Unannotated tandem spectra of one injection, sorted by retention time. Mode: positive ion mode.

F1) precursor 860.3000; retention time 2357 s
237.0768 <69>; 599.5858 <61>; 600.5950 <164>; 653.8243 <79>; 657.6616 <60>; 674.5789 <139>; 675.6680 <999>; 688.4481 <75>; 772.5587 <66>; 773.5621 <246>; 802.6039 <67>; 828.4591 <67>; 841.6610 <195>; 842.7069 <581>

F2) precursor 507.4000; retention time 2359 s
155.0931 <136>; 156.1467 <81>; 253.0865 <63>; 283.0740 <65>; 443.4646 <48>; 444.3597 <60>; 447.4878 <53>; 448.4193 <174>; 449.3679 <54>; 461.4804 <138>; 462.3319 <999>; 471.4278 <61>; 489.4371 <466>; 490.5085 <89>

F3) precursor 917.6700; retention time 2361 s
469.3570 <507>; 470.3111 <999>; 471.3062 <557>

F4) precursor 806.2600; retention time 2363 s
280.9421 <411>; 355.0670 <360>; 357.0779 <253>; 371.1260 <270>; 372.0304 <270>; 373.1266 <318>; 429.0904 <277>; 431.0616 <689>; 445.1141 <262>; 447.1539 <391>; 503.1740 <455>; 504.1605 <301>; 505.1212 <999>; 743.0656 <889>

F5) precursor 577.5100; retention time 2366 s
177.1740 <164>; 221.1513 <168>; 239.1906 <473>; 240.1884 <421>; 241.2484 <170>; 246.2430 <191>; 263.1894 <577>; 264.2095 <818>; 265.2111 <505>; 319.3310 <519>; 320.2657 <999>; 321.2568 <476>; 503.5679 <329>; 559.5533 <362>

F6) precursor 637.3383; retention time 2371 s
229.0669 <50>; 285.1009 <44>; 297.1018 <118>; 311.1314 <41>; 353.1868 <190>; 367.2242 <107>; 375.1536 <370>; 431.2246 <999>; 581.3180 <182>

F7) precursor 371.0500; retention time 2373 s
129.0240 <49>; 147.0350 <55>; 195.0162 <94>; 241.0977 <42>; 259.1730 <144>; 295.0219 <45>; 329.0310 <433>; 353.2090 <95>; 355.1127 <999>

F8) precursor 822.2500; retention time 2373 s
120.9656 <248>; 124.0359 <64>; 184.0723 <999>; 195.0017 <121>; 222.0125 <872>; 223.0165 <125>; 600.5057 <49>; 622.4843 <77>; 623.4861 <43>

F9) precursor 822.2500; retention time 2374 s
184.0317 <264>; 221.9442 <999>; 222.9924 <207>; 577.6917 <216>; 600.5327 <186>; 622.5220 <569>; 637.6454 <375>; 649.6487 <887>; 720.5847 <817>; 721.5615 <193>; 762.6006 <198>; 763.5974 <170>; 803.7273 <572>; 804.6614 <662>

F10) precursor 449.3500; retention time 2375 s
99.1260 <197>; 141.0957 <700>; 142.0825 <522>; 143.0934 <122>; 148.9834 <52>; 289.1671 <392>; 290.1414 <911>; 291.1182 <999>; 308.2746 <123>; 309.1748 <205>; 431.3435 <86>

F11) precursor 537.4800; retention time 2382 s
225.2502 <73>; 281.1021 <102>; 282.0461 <135>; 504.1844 <350>; 505.2778 <47>; 520.1357 <999>; 521.1362 <118>

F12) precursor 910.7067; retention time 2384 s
283.1162 <303>; 430.1074 <135>; 431.2703 <146>; 432.2513 <191>; 649.6534 <278>; 650.7260 <999>; 725.6300 <352>; 791.5629 <198>; 823.7909 <272>; 850.6787 <168>; 852.5922 <138>; 874.5803 <147>; 892.9080 <408>; 893.8563 <438>

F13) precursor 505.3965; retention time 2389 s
261.2566 <109>; 281.0748 <99>; 307.2899 <64>; 331.0363 <51>; 347.3698 <79>; 375.2195 <75>; 417.0850 <69>; 442.3916 <63>; 445.4999 <54>; 460.3512 <999>; 469.4239 <64>; 482.8976 <55>; 487.4363 <435>; 488.4194 <94>

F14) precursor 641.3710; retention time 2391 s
195.0269 <999>; 341.4055 <51>; 577.7224 <56>; 583.5220 <41>; 596.5088 <98>; 622.6151 <41>; 623.5746 <168>; 624.5590 <102>

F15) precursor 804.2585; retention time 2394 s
184.0214 <237>; 281.0573 <641>; 297.0781 <167>; 341.0478 <216>; 355.0419 <400>; 371.0391 <603>; 429.1211 <639>; 445.1375 <621>; 503.1272 <999>; 519.1605 <293>; 619.6166 <753>; 741.2056 <601>; 785.6217 <161>; 786.6937 <193>

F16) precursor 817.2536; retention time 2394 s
184.0724 <999>; 185.0759 <117>; 195.0017 <56>; 198.9732 <502>; 216.9833 <40>; 535.2390 <40>

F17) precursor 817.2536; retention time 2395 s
184.0643 <650>; 198.9042 <500>; 219.1337 <194>; 535.2801 <165>; 537.3744 <150>; 599.5449 <881>; 600.5630 <758>; 631.6488 <970>; 632.7037 <999>; 645.5503 <610>; 688.4628 <299>; 757.3425 <167>; 798.7623 <425>; 799.7369 <616>

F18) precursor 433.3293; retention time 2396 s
85.0953 <260>; 127.0600 <527>; 141.0427 <610>; 148.9841 <250>; 275.0506 <999>; 289.0425 <806>; 293.1005 <243>; 307.1605 <206>; 320.9206 <273>; 322.9672 <220>; 415.3057 <145>; 416.2465 <44>

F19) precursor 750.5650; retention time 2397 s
184.0520 <161>; 364.3234 <52>; 478.4008 <123>; 496.4020 <999>; 691.5155 <43>; 732.6924 <71>

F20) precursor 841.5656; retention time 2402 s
95.0857 <55>; 104.1075 <64>; 137.0717 <64>; 157.8949 <65>; 184.0723 <999>; 185.0760 <67>; 190.8354 <54>; 193.0362 <308>; 198.9733 <437>; 201.9514 <61>; 221.0684 <93>; 463.2175 <139>; 586.2523 <94>; 656.5667 <782>

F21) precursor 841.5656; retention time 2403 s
655.7496 <125>; 656.6627 <999>; 823.6182 <47>

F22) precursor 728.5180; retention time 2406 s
184.0199 <999>; 630.5815 <99>; 669.5875 <178>; 683.4771 <167>; 710.4879 <44>

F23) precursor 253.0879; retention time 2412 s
123.1125 <63>; 151.0615 <68>; 168.9659 <50>; 193.1582 <146>; 195.0354 <560>; 207.1367 <88>; 210.9862 <741>; 217.2387 <172>; 225.0913 <66>; 235.1212 <999>; 235.9738 <83>

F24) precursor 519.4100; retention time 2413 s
313.1707 <129>; 341.3054 <123>; 347.2529 <116>; 445.2082 <85>; 455.2742 <84>; 456.3219 <139>; 459.3626 <158>; 461.4608 <186>; 474.3226 <794>; 483.5445 <89>; 500.6035 <185>; 501.5162 <999>; 502.4539 <325>; 503.1167 <199>

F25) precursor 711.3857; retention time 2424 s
264.3052 <79>; 369.2215 <61>; 530.6470 <89>; 531.5956 <82>; 587.4774 <47>; 610.5555 <41>; 613.5482 <67>; 630.6664 <43>; 648.6359 <256>; 653.3939 <999>; 665.7501 <43>; 666.5381 <791>; 693.7198 <100>; 694.4814 <43>

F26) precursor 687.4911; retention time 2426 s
154.9337 <316>; 194.9648 <57>; 210.9767 <258>; 239.2194 <119>; 295.2363 <112>; 375.2314 <999>; 376.2021 <57>; 393.2446 <939>; 431.2186 <138>; 432.1072 <76>; 449.3923 <309>; 551.5552 <844>; 552.6149 <65>; 589.4952 <58>

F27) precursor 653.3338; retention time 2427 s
353.1750 <68>; 369.1925 <120>; 391.1148 <244>; 401.2709 <43>; 447.1777 <999>; 597.2845 <94>

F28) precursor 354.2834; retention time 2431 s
103.0614 <999>; 175.0489 <718>; 266.9826 <42>; 337.2653 <310>

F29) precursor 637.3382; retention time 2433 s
311.1470 <44>; 353.2172 <69>; 367.2463 <125>; 375.1590 <418>; 431.2309 <999>; 581.3115 <91>

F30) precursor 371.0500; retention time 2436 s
116.9675 <150>; 195.0349 <999>; 268.9485 <86>; 310.9954 <101>; 329.0060 <113>; 353.0421 <43>; 371.0528 <61>

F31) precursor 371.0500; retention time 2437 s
128.9803 <117>; 147.0053 <125>; 194.9800 <232>; 241.1771 <120>; 259.1391 <352>; 294.9803 <117>; 311.0930 <107>; 325.2492 <50>; 326.2301 <42>; 329.0044 <999>; 352.4045 <46>; 353.0671 <252>; 355.0666 <937>

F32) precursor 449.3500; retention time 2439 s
85.0925 <190>; 99.0940 <181>; 141.1020 <655>; 142.0984 <430>; 143.1732 <117>; 149.0069 <76>; 150.0429 <72>; 289.1670 <374>; 290.2089 <999>; 291.1843 <956>; 308.2288 <121>; 309.1956 <156>; 393.2590 <41>; 431.5164 <116>

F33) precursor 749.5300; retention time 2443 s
183.9958 <999>; 185.0382 <235>; 339.3497 <134>; 364.3481 <134>; 365.3425 <100>; 367.3410 <67>; 390.3372 <66>; 564.7302 <90>; 576.7228 <68>; 606.6930 <79>; 608.5914 <98>; 623.5785 <554>; 690.5990 <93>; 731.6044 <705>

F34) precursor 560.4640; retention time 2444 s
247.1937 <58>; 283.1937 <53>; 393.2765 <47>; 440.2464 <42>; 460.3125 <72>; 461.3572 <999>; 475.1927 <46>; 497.4196 <83>; 500.4362 <124>; 501.4923 <44>; 515.4313 <198>; 524.5094 <42>; 542.4160 <359>; 543.4055 <300>

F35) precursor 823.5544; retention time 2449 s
104.1065 <124>; 184.0723 <330>; 206.0543 <54>; 222.0123 <149>; 305.9791 <999>; 646.4551 <95>

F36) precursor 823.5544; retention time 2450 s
222.0206 <152>; 305.9718 <971>; 341.2582 <141>; 385.3067 <100>; 628.7980 <100>; 638.5375 <205>; 705.7401 <118>; 721.6708 <182>; 722.6088 <98>; 764.6594 <124>; 778.4963 <161>; 787.5021 <238>; 805.6182 <999>; 806.6205 <306>

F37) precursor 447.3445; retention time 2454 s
85.0940 <120>; 99.0681 <132>; 141.0453 <529>; 148.9561 <83>; 289.0739 <999>; 307.1456 <179>

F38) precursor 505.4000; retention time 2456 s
234.2667 <77>; 251.2185 <81>; 283.1943 <106>; 424.2782 <155>; 431.3023 <78>; 441.6955 <71>; 442.3688 <209>; 445.3930 <258>; 460.4100 <999>; 469.4029 <100>; 477.4478 <82>; 487.4984 <839>; 488.5083 <227>; 489.1258 <81>

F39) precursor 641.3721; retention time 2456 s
95.9715 <116>; 146.9809 <999>; 195.0360 <218>; 199.9052 <131>; 204.1294 <141>; 331.2249 <140>; 453.1328 <171>; 479.3098 <156>; 488.2321 <140>; 495.4434 <290>; 500.2604 <125>; 517.4172 <167>; 546.0690 <146>

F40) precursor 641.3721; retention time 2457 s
194.9742 <999>; 341.4073 <54>; 354.3497 <106>; 355.3525 <70>; 495.5665 <88>; 517.4511 <589>; 518.5222 <105>; 543.4667 <76>; 559.5613 <72>; 565.4773 <70>; 578.6500 <136>; 596.3621 <82>; 623.2983 <248>; 624.3126 <72>

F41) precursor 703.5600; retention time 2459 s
184.0126 <999>; 185.0236 <303>; 186.0121 <127>; 685.6068 <183>

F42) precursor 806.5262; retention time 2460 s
184.0266 <265>; 533.5129 <186>; 589.5840 <138>; 607.5691 <999>; 621.5540 <390>; 625.6489 <97>; 661.5355 <66>; 665.6019 <115>; 687.6052 <101>; 701.5962 <117>; 705.6541 <162>; 724.6294 <82>; 788.6709 <433>; 789.7365 <67>

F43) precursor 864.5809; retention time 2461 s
258.1010 <329>; 480.2523 <173>; 601.5974 <846>; 607.6410 <552>; 679.6986 <999>; 723.5992 <377>; 724.5654 <861>; 763.7036 <431>; 779.5510 <278>; 801.4170 <184>; 832.5494 <443>; 846.1277 <211>; 846.7784 <515>; 847.7971 <247>

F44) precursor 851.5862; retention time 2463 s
102.0546 <737>; 124.9365 <356>; 184.0724 <209>; 211.9692 <143>; 225.9839 <166>; 243.9945 <999>; 244.9984 <148>; 284.0244 <306>; 374.2113 <144>; 400.2349 <97>; 522.2559 <137>; 750.4440 <195>; 819.4686 <601>; 820.4719 <105>

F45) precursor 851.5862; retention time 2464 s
324.3238 <285>; 385.3110 <171>; 496.4341 <56>; 566.3027 <230>; 607.6058 <999>; 806.0923 <49>; 806.7305 <242>

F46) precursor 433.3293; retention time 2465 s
85.1153 <305>; 99.0975 <184>; 127.0118 <630>; 141.0209 <559>; 148.9168 <236>; 210.9495 <47>; 274.0191 <42>; 275.0937 <999>; 289.0377 <920>; 293.1078 <317>; 307.1887 <214>; 320.9834 <326>; 322.8685 <264>; 415.3499 <135>

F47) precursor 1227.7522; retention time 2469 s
630.5538 <727>; 681.3007 <408>; 723.7036 <999>; 867.5051 <480>; 901.8726 <700>; 1010.5952 <430>; 1017.5997 <493>; 1039.5604 <387>; 1055.7207 <482>; 1066.4882 <392>; 1086.9641 <459>; 1140.0696 <673>; 1209.4423 <672>; 1210.0535 <423>

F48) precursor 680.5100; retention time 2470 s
184.0723 <999>; 185.0760 <278>; 186.0766 <126>

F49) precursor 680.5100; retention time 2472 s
184.0024 <999>; 184.9940 <291>; 185.9881 <137>; 662.4771 <41>

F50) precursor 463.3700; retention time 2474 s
99.1096 <247>; 141.0694 <330>; 142.0617 <270>; 156.0913 <222>; 289.1343 <203>; 290.2032 <405>; 291.1982 <351>; 304.1526 <282>; 305.2233 <376>; 308.1747 <205>; 309.1685 <237>; 351.1369 <493>; 445.5203 <555>; 446.1756 <999>

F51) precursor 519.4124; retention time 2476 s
195.1080 <91>; 349.0783 <95>; 392.2735 <112>; 393.2625 <81>; 443.3202 <189>; 456.5110 <82>; 461.5651 <141>; 474.1451 <456>; 483.4726 <109>; 500.4484 <821>; 501.5754 <999>; 502.4530 <266>; 503.2854 <177>; 519.4089 <212>

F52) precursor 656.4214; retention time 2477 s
118.0494 <106>; 443.1750 <55>; 499.2368 <999>; 555.2990 <630>; 611.3608 <122>

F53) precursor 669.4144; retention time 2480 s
195.0623 <59>; 484.4495 <65>; 545.5731 <97>; 564.4082 <97>; 570.4957 <94>; 571.5864 <268>; 606.5507 <101>; 611.4563 <207>; 613.3208 <999>; 623.6331 <199>; 624.4263 <307>; 650.7424 <124>; 651.6669 <320>; 660.5444 <57>

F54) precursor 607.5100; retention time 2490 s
184.0598 <107>; 266.3283 <60>; 267.2071 <149>; 279.2263 <999>; 281.3071 <69>; 309.1582 <87>; 475.3729 <61>; 515.4886 <95>; 547.3918 <58>; 551.4194 <105>; 571.5500 <73>; 589.5128 <531>; 590.5033 <672>; 599.4084 <55>

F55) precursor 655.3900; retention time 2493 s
194.9909 <792>; 215.1449 <117>; 264.2662 <186>; 341.3708 <124>; 461.2748 <204>; 470.4389 <183>; 475.7953 <180>; 579.4227 <278>; 592.5877 <473>; 595.2816 <335>; 599.4901 <400>; 610.7581 <240>; 637.4172 <999>; 638.4472 <364>

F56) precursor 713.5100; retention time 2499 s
154.8753 <226>; 210.9307 <250>; 265.1907 <375>; 285.1989 <117>; 303.1858 <229>; 321.3032 <104>; 375.1716 <502>; 393.2052 <463>; 401.3022 <139>; 419.2792 <164>; 449.2522 <218>; 475.3133 <154>; 572.5850 <95>; 577.5432 <999>

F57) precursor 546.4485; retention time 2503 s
361.3558 <45>; 447.3047 <999>; 483.3519 <62>; 488.3563 <43>; 501.4066 <63>; 528.4173 <273>; 529.4094 <299>

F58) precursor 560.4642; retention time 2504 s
122.9675 <44>; 461.3087 <999>; 479.3076 <45>; 497.4023 <112>; 515.2563 <122>; 524.2731 <47>; 525.4124 <79>; 542.5035 <232>; 543.3859 <103>

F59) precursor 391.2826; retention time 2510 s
113.0743 <306>; 148.9858 <936>; 166.9636 <211>; 261.1328 <151>; 279.1015 <999>; 373.3293 <61>

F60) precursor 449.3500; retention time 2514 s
86.0880 <76>; 99.0881 <177>; 100.0635 <76>; 141.0361 <582>; 142.0728 <560>; 143.0924 <116>; 148.9756 <151>; 149.9796 <97>; 289.1709 <394>; 290.1560 <939>; 291.1481 <999>; 308.2300 <204>; 309.1591 <270>; 431.4202 <215>

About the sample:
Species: Mus musculus
Acquired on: LTQ Orbitrap Velos
Method: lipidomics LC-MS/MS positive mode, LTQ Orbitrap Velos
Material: lung
Time: 4 days
Project: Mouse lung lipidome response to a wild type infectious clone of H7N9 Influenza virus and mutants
